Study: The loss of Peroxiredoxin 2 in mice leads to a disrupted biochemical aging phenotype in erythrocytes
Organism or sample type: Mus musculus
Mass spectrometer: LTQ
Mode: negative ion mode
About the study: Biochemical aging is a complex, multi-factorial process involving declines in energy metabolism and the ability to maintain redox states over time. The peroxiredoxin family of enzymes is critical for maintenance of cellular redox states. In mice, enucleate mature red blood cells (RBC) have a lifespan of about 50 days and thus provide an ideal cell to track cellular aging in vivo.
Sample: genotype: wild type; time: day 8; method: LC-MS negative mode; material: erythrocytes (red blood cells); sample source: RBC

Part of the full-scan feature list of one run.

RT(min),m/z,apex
0.07,326.9,1.3e3
0.11,266.7,1.3e3
0.23,216.3,1.5e3
0.26,330.4,1.4e3
0.26,120.3,2.4e3
0.26,282.3,1.7e3
0.27,228.2,2.3e3
0.27,300.4,1.5e3
0.28,222.8,2.4e3
0.28,316.4,1.6e3
0.29,328.9,2.1e3
0.37,156.2,1.5e3
0.39,204.1,1.5e3
0.41,117.1,1.0e4
0.43,195.0,6.0e3
0.43,272.9,1.7e3
0.46,194.3,1.5e3
0.49,222.5,1.9e3
0.50,328.9,1.9e3
0.53,342.9,3.7e3
0.53,324.9,2.8e3
0.53,552.9,2.3e3
0.54,796.5,4.5e3
0.54,366.0,3.5e3
0.54,805.3,3.3e3
0.54,590.7,1.7e3
0.55,287.0,3.2e3
0.55,604.8,3.0e3
0.55,154.1,2.3e3
0.55,938.1,1.4e3
0.56,309.0,2.9e3
0.56,432.8,7.8e3
0.56,716.5,2.6e3
0.56,228.6,1.9e3
0.57,353.0,1.4e4
0.57,191.0,1.2e4
0.57,538.5,4.2e3
0.57,334.9,4.1e3
0.57,556.5,2.9e3
0.58,376.7,2.4e3
0.58,636.3,2.3e3
0.58,520.3,2.1e3
0.58,579.1,1.4e3
0.59,521.9,4.9e3
0.59,300.9,4.0e3
0.59,524.9,3.1e3
0.59,468.5,3.1e3
0.59,285.0,3.0e3
0.59,338.1,8.0e3
0.59,460.4,6.4e3
0.59,168.4,4.8e3
0.59,372.9,4.5e3
0.59,364.1,4.2e3
0.59,522.1,4.0e3
0.59,542.6,3.5e3
0.59,470.8,2.7e3
0.59,436.9,2.6e3
0.59,284.1,2.4e3
0.59,473.2,2.0e3
0.59,524.1,1.4e3
0.60,582.6,1.3e4
0.60,229.1,1.1e4
0.60,478.5,9.7e3
0.60,558.5,5.2e3
0.60,576.4,4.4e3
0.60,714.5,3.9e3
0.60,616.8,3.4e3
0.60,680.8,3.3e3
0.60,500.7,2.5e3
0.60,431.9,2.5e3
0.60,778.4,2.4e3
0.60,619.8,2.2e3
0.60,656.6,2.0e3
0.60,631.7,1.9e3
0.60,660.1,1.8e3
0.60,652.4,1.7e3
0.61,684.4,1.0e4
0.61,269.0,7.8e3
0.61,366.8,6.6e3
0.61,460.7,6.3e3
0.61,392.7,5.8e3
0.61,748.6,5.2e3
0.61,464.6,4.4e3
0.61,680.4,4.1e3
0.61,333.8,4.1e3
0.61,744.8,3.8e3
0.61,549.0,3.8e3
0.61,402.6,3.6e3
0.61,616.4,3.2e3
0.61,230.2,3.1e3
0.61,610.5,2.8e3
0.61,287.9,2.7e3
0.61,649.7,2.7e3
0.61,349.2,2.6e3
0.61,443.1,2.5e3
0.61,842.5,1.8e3
0.61,725.6,1.7e3
0.61,374.7,1.7e3
0.61,627.7,1.7e3
0.61,605.6,1.6e3
0.61,361.0,1.6e3
0.61,676.8,1.6e3
0.61,502.7,1.5e3
0.61,674.3,1.5e3
0.61,791.1,1.4e3
0.61,703.6,1.4e3
0.61,754.3,1.4e3
0.61,451.8,4.7e3
0.61,490.5,3.4e3
0.61,316.2,2.1e3
0.61,648.5,2.0e3
0.61,533.7,2.0e3
0.61,446.8,2.0e3
0.61,508.1,2.0e3
0.61,228.1,1.5e3
0.61,528.8,1.4e3
0.61,644.8,1.3e3
0.62,252.5,1.3e4
0.62,741.9,4.3e3
0.62,637.6,3.4e3
0.62,370.4,2.6e3
0.62,401.2,1.9e3
0.62,632.8,1.9e3
0.62,273.1,1.8e3
0.62,220.5,1.4e3
0.63,539.6,7.1e3
0.63,441.6,7.0e3
0.63,164.1,6.5e3
0.63,353.1,6.0e3
0.63,662.6,6.0e3
0.63,760.5,3.3e3
0.63,232.0,1.7e3
0.63,306.1,1.2e4
0.63,445.0,9.6e3
0.63,134.4,8.1e3
0.63,282.1,7.4e3
0.63,243.2,5.8e3
0.63,175.0,4.6e3
0.63,190.2,4.0e3
0.63,174.2,3.6e3
0.63,204.0,2.9e3
0.63,176.1,2.8e3
0.63,240.3,1.9e3
0.63,156.1,1.5e3
0.64,267.1,1.0e4
0.64,388.9,9.6e3
0.64,148.1,8.8e3
0.64,100.1,8.3e3
0.64,181.1,6.5e3
0.64,365.0,6.3e3
0.64,405.7,3.7e3
0.64,543.1,3.4e3
0.64,324.9,3.4e3
0.64,598.8,2.7e3
0.64,237.1,1.8e3
0.65,327.0,1.0e4
0.65,330.1,9.0e3
0.65,355.2,8.8e3
0.65,341.9,7.0e3
0.65,407.0,6.9e3
0.65,486.6,5.1e3
0.65,300.0,4.7e3
0.65,234.0,2.3e3
0.65,379.9,1.4e4
0.65,182.0,1.2e4
0.65,356.3,1.1e4
0.65,200.0,9.7e3
0.65,436.0,8.4e3
0.65,331.1,7.6e3
0.65,246.5,4.6e3
0.65,567.2,4.5e3
0.66,159.0,1.2e4
0.66,140.2,1.1e4
0.66,160.1,6.7e3
0.66,522.3,2.5e3
0.66,209.9,2.2e3
0.66,114.1,1.8e3
0.67,111.1,1.2e4
0.68,252.8,1.3e4
0.68,226.9,1.2e4
0.68,147.1,1.6e4
0.68,561.8,1.5e4
0.68,197.0,1.5e4
0.68,421.7,1.4e4
0.68,360.5,1.4e4
0.68,784.1,1.4e4
0.68,390.8,1.3e4
0.68,770.7,1.3e4
0.68,761.5,1.2e4
0.68,422.8,1.2e4
0.68,420.1,1.2e4
0.68,406.5,1.1e4
0.68,989.9,1.1e4
0.68,131.1,9.1e3
0.69,503.6,1.5e4
0.69,669.1,1.5e4
0.69,868.6,1.5e4
0.69,381.9,1.4e4
0.69,847.6,1.4e4
0.69,685.8,1.4e4
